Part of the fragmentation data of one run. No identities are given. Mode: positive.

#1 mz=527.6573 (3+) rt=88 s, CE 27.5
[182.1584; 78 | 184.3183; 75 | 186.6575; 66 | 251.6524; 77 | 304.4573; 83 | 382.0412; 94 | 403.9802; 88 | 409.9662; 88 | 413.6756; 89 | 656.1278; 100 | 682.5203; 93]

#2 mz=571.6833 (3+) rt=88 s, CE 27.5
[121.2816; 48 | 148.0816; 43 | 193.8132; 57 | 227.3122; 54 | 534.6865; 64 | 852.7405; 71 | 1479.3738; 100]

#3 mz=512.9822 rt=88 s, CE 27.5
[57.0154; 39 | 57.0180; 100 | 91.9511; 82 | 184.0750; 90 | 477.1886; 94]

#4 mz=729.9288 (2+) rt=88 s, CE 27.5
[111.0443; 10 | 113.0604; 9 | 130.0871; 3 | 131.0713; 8 | 133.0864; 100 | 137.0606; 4 | 151.0972; 5 | 155.0712; 6 | 175.0979; 6 | 177.1127; 23 | 195.1232; 4 | 239.1508; 5 | 283.1761; 5 | 287.1520; 4 | 371.2282; 5 | 1419.7977; 25 | 1420.8022; 36 | 1421.7688; 5]

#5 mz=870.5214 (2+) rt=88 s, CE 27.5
[131.0697; 8 | 133.0864; 100 | 141.1973; 7 | 177.1123; 30 | 221.1385; 8 | 283.1761; 11 | 662.7640; 10 | 671.9657; 11 | 1044.6145; 12 | 1115.1213; 12 | 1146.7830; 12 | 1700.9277; 36 | 1701.9399; 36]

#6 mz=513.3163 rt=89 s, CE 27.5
[57.0179; 65 | 91.9533; 54 | 104.1075; 54 | 184.0736; 100 | 229.8403; 22 | 235.0873; 25 | 281.7300; 23 | 371.7083; 24 | 427.3751; 22 | 436.7286; 20 | 477.1869; 53 | 480.8683; 29]

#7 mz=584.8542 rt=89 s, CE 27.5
[89.0600; 57 | 91.9493; 100 | 260.2602; 34]

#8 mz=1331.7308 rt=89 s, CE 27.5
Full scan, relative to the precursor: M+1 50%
[91.9491; 67 | 91.9553; 20 | 552.9456; 13 | 639.1654; 14 | 853.3604; 14 | 1331.7380; 100]

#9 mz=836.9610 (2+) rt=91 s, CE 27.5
[133.0862; 100 | 208.8830; 39 | 454.9890; 66 | 480.6680; 56 | 548.4648; 61 | 556.2656; 54 | 902.6803; 63 | 914.4760; 62 | 988.9675; 78 | 1040.1075; 59 | 1326.3281; 67]

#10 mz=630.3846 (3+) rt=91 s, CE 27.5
[133.0860; 100 | 149.1714; 34 | 173.7731; 31 | 176.7741; 35 | 203.8679; 38 | 208.6023; 34 | 308.2094; 39 | 723.9431; 54 | 1240.0391; 60]

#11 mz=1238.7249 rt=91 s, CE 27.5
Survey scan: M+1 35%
[87.0443; 33 | 89.0600; 100 | 91.9510; 97 | 99.0735; 27 | 133.0861; 81 | 146.0278; 26 | 201.8316; 38 | 283.9804; 38 | 585.6198; 40 | 647.7365; 36 | 684.8438; 34 | 691.2634; 34 | 714.5577; 33 | 1000.2841; 37]

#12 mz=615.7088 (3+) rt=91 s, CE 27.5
[133.0865; 100 | 145.6200; 32 | 196.9127; 44 | 224.2714; 41 | 252.5116; 43 | 312.6445; 47 | 368.4810; 64 | 607.2528; 59 | 641.6255; 53 | 652.4630; 58 | 676.2053; 60 | 1777.5372; 79 | 1798.5514; 73]

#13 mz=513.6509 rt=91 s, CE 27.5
[91.9530; 71 | 104.1075; 68 | 184.0736; 100 | 241.2239; 13]

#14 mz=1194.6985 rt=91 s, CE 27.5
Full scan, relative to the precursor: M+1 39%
[89.0599; 100 | 91.9475; 49 | 91.9536; 96 | 110.0436; 22 | 118.8637; 21 | 133.0864; 68 | 778.6042; 26 | 1069.0098; 28]

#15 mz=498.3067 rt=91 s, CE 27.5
[53.0240; 26 | 91.9493; 100 | 91.9554; 44 | 109.0641; 26 | 126.0220; 30 | 184.0739; 39 | 407.7697; 30]

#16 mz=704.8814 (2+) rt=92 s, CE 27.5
[127.0198; 43 | 133.0866; 100 | 150.7881; 49 | 187.1643; 45 | 204.5137; 46 | 315.0805; 80 | 331.0557; 53 | 412.9654; 86 | 505.9845; 55 | 535.6105; 50]

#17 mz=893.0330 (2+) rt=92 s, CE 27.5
[133.0860; 100 | 146.7519; 18 | 155.7039; 22 | 161.0402; 19 | 161.9914; 17 | 174.7792; 20 | 177.1119; 24 | 210.6466; 23 | 266.1574; 25 | 306.9503; 25 | 633.1379; 36 | 910.9029; 33 | 1063.1766; 33 | 1071.5046; 34 | 1135.6382; 33]

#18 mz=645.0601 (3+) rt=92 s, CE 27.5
[133.0857; 19 | 148.6469; 7 | 149.1504; 8 | 173.3413; 7 | 187.0502; 8 | 226.6182; 10 | 292.5237; 8 | 353.0282; 100 | 415.3550; 14 | 484.2093; 11 | 668.5420; 14 | 1213.3103; 14]

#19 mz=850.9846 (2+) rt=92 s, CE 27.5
[124.0421; 40 | 133.0856; 94 | 150.8430; 50 | 163.5379; 44 | 171.3601; 57 | 247.1357; 75 | 307.9333; 61 | 734.9232; 100 | 786.0435; 81]

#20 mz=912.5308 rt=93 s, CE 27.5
[76.0507; 26 | 89.0600; 100 | 91.9484; 45 | 91.9535; 70 | 133.0864; 94 | 619.8257; 35 | 647.7368; 38 | 823.9252; 34]

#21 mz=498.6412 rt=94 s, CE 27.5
[61.0374; 27 | 91.9538; 100 | 134.1611; 28]

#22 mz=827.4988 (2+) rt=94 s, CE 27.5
[131.0707; 24 | 133.0862; 100 | 137.0602; 21 | 147.0018; 17 | 168.3492; 18 | 175.0966; 19 | 177.1128; 34 | 186.6385; 18 | 219.7845; 20 | 350.0698; 28 | 397.8000; 31 | 955.8395; 35 | 1026.3073; 29 | 1290.3284; 34 | 1498.5515; 38]

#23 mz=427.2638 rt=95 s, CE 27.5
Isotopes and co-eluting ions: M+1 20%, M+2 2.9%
[427.1471; 1 | 427.2681; 100]

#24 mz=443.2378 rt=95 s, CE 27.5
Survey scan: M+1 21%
[57.9190; 6 | 91.9500; 8 | 105.0802; 8 | 139.8891; 7 | 165.9359; 7 | 443.2405; 100]

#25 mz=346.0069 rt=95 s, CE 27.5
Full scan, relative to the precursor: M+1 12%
[91.9504; 47 | 130.1231; 33 | 153.0182; 31 | 302.0315; 100]

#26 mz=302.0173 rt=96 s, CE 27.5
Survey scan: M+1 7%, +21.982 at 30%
[70.0655; 6 | 91.9521; 4 | 112.0998; 33 | 114.9350; 3 | 157.0065; 3 | 158.0604; 8 | 174.0097; 4 | 186.0463; 4 | 217.0281; 7 | 227.1186; 100 | 229.9997; 3 | 243.0072; 4 | 258.0312; 3 | 261.0167; 5 | 261.1493; 6 | 270.1246; 84 | 270.1539; 4 | 302.0214; 5]

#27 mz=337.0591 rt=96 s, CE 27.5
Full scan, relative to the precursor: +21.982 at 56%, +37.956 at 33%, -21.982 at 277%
[91.9519; 5 | 132.0036; 4 | 138.0534; 5 | 154.8898; 3 | 203.0774; 9 | 204.0249; 22 | 209.1319; 3 | 217.0569; 3 | 220.8697; 2 | 221.0879; 4 | 233.0506; 5 | 247.0678; 9 | 264.1791; 3 | 279.0561; 13 | 337.0630; 100]

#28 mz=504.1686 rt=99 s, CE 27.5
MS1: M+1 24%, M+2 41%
[60.0024; 1 | 91.9529; 2 | 120.0813; 1 | 125.0156; 8 | 146.0605; 74 | 161.0718; 2 | 175.0869; 7 | 179.0626; 8 | 203.1184; 8 | 203.9792; 1 | 207.0580; 4 | 219.1131; 2 | 238.0998; 5 | 267.0805; 100 | 297.1135; 2 | 298.1225; 4 | 450.2572; 1 | 504.1732; 14]

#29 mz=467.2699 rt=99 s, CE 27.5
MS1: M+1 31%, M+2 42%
[51.9190; 4 | 91.9493; 14 | 166.1538; 7 | 260.9131; 4 | 329.8283; 5 | 467.2743; 100]

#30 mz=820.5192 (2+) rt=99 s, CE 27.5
[133.0860; 100 | 150.0005; 23 | 155.1317; 24 | 155.8654; 25 | 279.2339; 39 | 316.1356; 35 | 583.1727; 45 | 798.4763; 39 | 1213.2678; 51 | 1427.5098; 52]

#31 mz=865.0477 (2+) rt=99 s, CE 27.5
[123.4433; 25 | 126.2006; 19 | 133.0858; 100 | 139.3858; 23 | 189.2147; 32 | 208.0355; 30 | 323.2588; 58 | 794.1310; 46 | 1714.2252; 46]

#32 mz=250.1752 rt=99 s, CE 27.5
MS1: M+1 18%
[54.1697; 1 | 70.4564; 1 | 91.9516; 2 | 209.0557; 2 | 212.5616; 2 | 250.1784; 100]

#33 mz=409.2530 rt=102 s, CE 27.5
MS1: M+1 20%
[91.9478; 1 | 91.9528; 1 | 280.9381; 1 | 409.2572; 100]

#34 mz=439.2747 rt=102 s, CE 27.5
[91.9523; 13 | 148.0405; 3 | 219.1750; 100 | 219.1971; 3 | 221.1114; 68 | 439.2754; 5]

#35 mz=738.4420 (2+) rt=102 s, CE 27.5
[133.0864; 100 | 140.1800; 19 | 150.7656; 21 | 160.7673; 21 | 177.1137; 32 | 196.2741; 18 | 271.1379; 26 | 366.9138; 23 | 561.0334; 21 | 601.8726; 22 | 610.4948; 19 | 927.8549; 23]

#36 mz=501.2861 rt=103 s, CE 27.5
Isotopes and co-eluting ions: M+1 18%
[91.9489; 20 | 91.9538; 22 | 219.1750; 53 | 247.8905; 12 | 283.1231; 45 | 329.9029; 13 | 415.3176; 12 | 501.2909; 100]

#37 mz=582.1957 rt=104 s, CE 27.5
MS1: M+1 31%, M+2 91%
[57.0339; 77 | 69.0699; 35 | 71.0496; 54 | 85.0650; 64 | 91.9516; 52 | 93.0106; 100 | 104.1074; 71 | 107.0262; 42 | 399.2514; 30 | 493.6719; 28 | 523.2407; 53 | 542.8817; 27]

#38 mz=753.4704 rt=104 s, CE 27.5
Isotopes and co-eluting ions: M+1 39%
[72.8988; 9 | 89.0602; 23 | 90.9852; 9 | 91.9499; 32 | 125.8823; 9 | 133.0860; 15 | 411.0766; 11 | 447.9694; 10 | 753.4796; 100]

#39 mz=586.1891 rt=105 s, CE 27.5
[57.0339; 84 | 85.0650; 78 | 91.9498; 100 | 95.0077; 68 | 184.0742; 77 | 225.0293; 57]

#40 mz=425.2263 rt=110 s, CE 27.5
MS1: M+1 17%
[91.9486; 100 | 146.9047; 44 | 185.9906; 43 | 297.8918; 39 | 398.3308; 39 | 425.2299; 40]

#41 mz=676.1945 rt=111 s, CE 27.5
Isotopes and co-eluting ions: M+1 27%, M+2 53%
[57.0341; 86 | 61.9096; 17 | 74.9999; 16 | 77.0154; 16 | 85.0650; 25 | 91.9497; 31 | 91.9547; 32 | 93.0104; 100 | 95.0076; 44 | 107.0262; 27 | 113.0595; 18 | 147.0219; 17 | 149.0375; 18 | 256.1094; 19 | 309.9680; 17 | 353.7323; 18]

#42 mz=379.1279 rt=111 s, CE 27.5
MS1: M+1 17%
[71.8894; 53 | 91.9506; 100 | 200.8086; 59]

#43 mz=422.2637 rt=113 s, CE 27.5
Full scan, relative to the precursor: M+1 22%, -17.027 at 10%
[86.0967; 51 | 91.9525; 12 | 163.0159; 12 | 363.1945; 28 | 422.2673; 100]

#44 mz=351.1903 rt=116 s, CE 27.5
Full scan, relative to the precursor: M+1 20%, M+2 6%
[91.9488; 100 | 100.8758; 44 | 124.1416; 55 | 179.9399; 51]

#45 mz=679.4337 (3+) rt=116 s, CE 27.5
[152.0033; 3 | 166.3083; 4 | 217.8370; 4 | 244.9044; 4 | 399.4072; 7 | 455.3379; 5 | 468.5841; 6 | 616.9152; 6 | 631.0889; 6 | 679.4409; 100 | 723.0374; 5 | 1062.3209; 5 | 1217.7648; 6]

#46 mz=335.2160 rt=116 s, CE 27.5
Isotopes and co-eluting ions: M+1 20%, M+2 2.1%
[91.9495; 1 | 97.8868; 1 | 212.1885; 1 | 335.2202; 100]

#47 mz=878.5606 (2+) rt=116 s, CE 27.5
[121.0975; 37 | 133.0855; 74 | 177.1125; 61 | 307.2659; 100 | 475.9488; 73 | 778.1170; 75 | 828.6711; 76 | 884.9851; 89 | 1425.2784; 96]

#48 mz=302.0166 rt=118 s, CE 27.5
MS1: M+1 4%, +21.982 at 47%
[58.2390; 15 | 68.7019; 13 | 79.4072; 13 | 79.4519; 16 | 91.9516; 23 | 92.9570; 14 | 95.1344; 15 | 104.2330; 13 | 112.0999; 100 | 162.6856; 15 | 185.7438; 15]

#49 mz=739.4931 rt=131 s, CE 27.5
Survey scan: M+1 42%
[87.0440; 9 | 89.0601; 19 | 91.9507; 16 | 133.0857; 6 | 336.0061; 5 | 353.2316; 9 | 390.8455; 5 | 395.1028; 6 | 409.2548; 11 | 739.4988; 100]

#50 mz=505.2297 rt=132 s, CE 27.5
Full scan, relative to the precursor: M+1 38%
[52.0047; 30 | 71.8831; 37 | 91.9480; 50 | 91.9541; 100 | 168.2159; 37 | 398.3101; 36]

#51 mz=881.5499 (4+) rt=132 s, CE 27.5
[260.8183; 62 | 309.2813; 87 | 470.1489; 73 | 1594.8730; 100]

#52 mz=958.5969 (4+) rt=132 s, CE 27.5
[282.9504; 46 | 286.9573; 51 | 309.2793; 100 | 371.2261; 60 | 495.1251; 77 | 499.5902; 73 | 1053.5009; 67 | 1299.7025; 72 | 1631.0192; 70 | 1779.7094; 87]

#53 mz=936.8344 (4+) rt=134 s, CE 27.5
[258.7051; 44 | 302.9759; 48 | 332.4579; 55 | 405.2383; 50 | 468.5504; 67 | 1591.7067; 100 | 1999.9675; 72]

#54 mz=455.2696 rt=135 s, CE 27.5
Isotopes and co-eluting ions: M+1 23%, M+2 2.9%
[120.0812; 25 | 219.1750; 100 | 237.1062; 17 | 455.2738; 8]

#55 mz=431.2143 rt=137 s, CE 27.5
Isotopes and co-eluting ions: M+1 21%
[91.9490; 8 | 146.9822; 50 | 151.0079; 4 | 171.8696; 4 | 246.7995; 4 | 285.2433; 33 | 387.1918; 6 | 431.2189; 100]

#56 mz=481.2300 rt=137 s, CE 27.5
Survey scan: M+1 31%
[70.9112; 14 | 85.9289; 14 | 91.9536; 32 | 146.9825; 40 | 184.0741; 15 | 292.9089; 17 | 369.1313; 16 | 405.0735; 15 | 481.2338; 100]

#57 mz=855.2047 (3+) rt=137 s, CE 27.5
[177.1115; 51 | 182.5639; 38 | 229.9418; 36 | 241.6081; 40 | 309.2788; 100 | 451.6199; 51 | 478.8341; 47 | 629.6998; 56 | 1231.0560; 56]

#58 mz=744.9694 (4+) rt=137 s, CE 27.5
[309.2818; 95 | 646.4493; 74 | 1169.5930; 85 | 1624.9473; 100]

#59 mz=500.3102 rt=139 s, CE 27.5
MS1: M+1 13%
[57.8921; 8 | 63.9804; 8 | 86.0967; 68 | 91.9512; 46 | 123.9939; 9 | 124.9995; 11 | 163.0164; 22 | 233.1439; 10 | 451.1460; 11 | 491.1632; 11 | 500.3139; 100]

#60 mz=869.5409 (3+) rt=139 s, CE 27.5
[213.6057; 42 | 281.2491; 77 | 307.2652; 100 | 309.2810; 87 | 549.4232; 78 | 592.4254; 66 | 875.8297; 63 | 1025.4717; 75 | 1603.4224; 79 | 2094.7595; 75]

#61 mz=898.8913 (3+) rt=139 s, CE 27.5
[185.2244; 37 | 205.7181; 40 | 207.9781; 46 | 227.3265; 43 | 240.0132; 46 | 256.4437; 48 | 307.2649; 100 | 309.2799; 72 | 379.2219; 50 | 382.5661; 52 | 734.0587; 64 | 766.2457; 58 | 767.9863; 60 | 818.5604; 54]

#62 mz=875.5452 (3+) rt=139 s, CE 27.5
[226.7541; 23 | 255.2906; 30 | 281.2489; 100 | 304.7249; 31 | 332.8059; 29 | 336.4975; 29 | 439.6697; 32 | 467.6932; 41 | 568.2896; 33 | 1484.0356; 40 | 1567.6945; 42]

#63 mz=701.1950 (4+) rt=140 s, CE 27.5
[228.0122; 58 | 298.3863; 73 | 870.8331; 81 | 968.1166; 93 | 970.3505; 100]

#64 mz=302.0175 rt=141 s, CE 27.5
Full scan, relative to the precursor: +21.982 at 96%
[58.0467; 21 | 81.9143; 24 | 91.9486; 78 | 91.9549; 64 | 112.1000; 100]

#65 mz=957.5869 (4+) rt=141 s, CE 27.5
[307.2613; 6 | 309.2786; 5 | 346.1762; 7 | 431.2181; 47 | 490.2924; 100 | 531.2517; 13 | 590.3319; 13 | 3772.9792; 9]

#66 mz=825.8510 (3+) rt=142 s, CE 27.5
[175.3371; 34 | 177.1125; 82 | 241.2346; 41 | 307.2631; 69 | 307.6263; 44 | 309.2790; 100 | 340.2456; 44 | 415.3246; 48 | 443.9542; 51 | 450.9566; 48 | 1334.1119; 67 | 1589.9310; 64]

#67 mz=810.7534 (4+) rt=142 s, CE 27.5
[239.3297; 39 | 284.0961; 34 | 307.2630; 59 | 308.2659; 37 | 309.2789; 100 | 354.1048; 39 | 638.4774; 43 | 698.5933; 57 | 837.6584; 48 | 919.1401; 48 | 1111.3846; 50 | 1202.4785; 49 | 2836.1208; 63]

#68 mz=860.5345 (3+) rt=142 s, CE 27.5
[252.7933; 35 | 281.2489; 100 | 288.1259; 36 | 309.2800; 73 | 310.2836; 36 | 321.9507; 37 | 386.5800; 45 | 542.9548; 42 | 551.3128; 50 | 603.1776; 43 | 819.8299; 52 | 965.7205; 51 | 1062.8032; 54 | 1124.0500; 60 | 1203.7128; 50 | 1896.2468; 63]

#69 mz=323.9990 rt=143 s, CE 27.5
[91.9522; 100 | 142.0857; 41 | 153.0880; 48 | 165.8473; 42 | 264.9882; 52 | 291.2823; 53 | 301.0610; 88 | 304.3458; 45]

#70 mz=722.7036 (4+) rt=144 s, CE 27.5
[208.9279; 64 | 364.7696; 66 | 375.3484; 75 | 482.9381; 77 | 488.3772; 75 | 509.4858; 86 | 568.6494; 77 | 593.5043; 81 | 630.5495; 84 | 642.8412; 100]

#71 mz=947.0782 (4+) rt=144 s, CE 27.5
[277.7945; 35 | 309.2809; 100 | 427.1748; 46 | 758.1425; 52 | 2406.3770; 59 | 3115.8276; 63]

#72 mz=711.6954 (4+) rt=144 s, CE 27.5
[209.4389; 52 | 309.2795; 100 | 341.9506; 54 | 573.0320; 67 | 586.7046; 58 | 694.1125; 68 | 1398.3661; 78 | 2364.7676; 92]

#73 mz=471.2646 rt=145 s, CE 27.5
[91.9490; 52 | 91.9546; 42 | 104.1079; 100 | 105.1109; 41 | 135.0686; 51 | 136.0757; 26 | 184.0745; 81 | 185.0770; 32 | 186.0794; 35 | 233.0749; 28 | 235.0926; 34 | 251.0869; 71 | 252.0930; 56 | 397.1927; 61]

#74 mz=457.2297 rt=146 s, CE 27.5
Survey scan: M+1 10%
[67.9787; 5 | 91.9519; 29 | 146.9821; 57 | 204.0755; 6 | 219.1299; 5 | 223.9764; 6 | 311.2588; 36 | 326.9574; 5 | 348.9840; 5 | 457.2339; 100]

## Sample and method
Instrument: Thermo Q Exactive Orbitrap
Run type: pooled QC
Run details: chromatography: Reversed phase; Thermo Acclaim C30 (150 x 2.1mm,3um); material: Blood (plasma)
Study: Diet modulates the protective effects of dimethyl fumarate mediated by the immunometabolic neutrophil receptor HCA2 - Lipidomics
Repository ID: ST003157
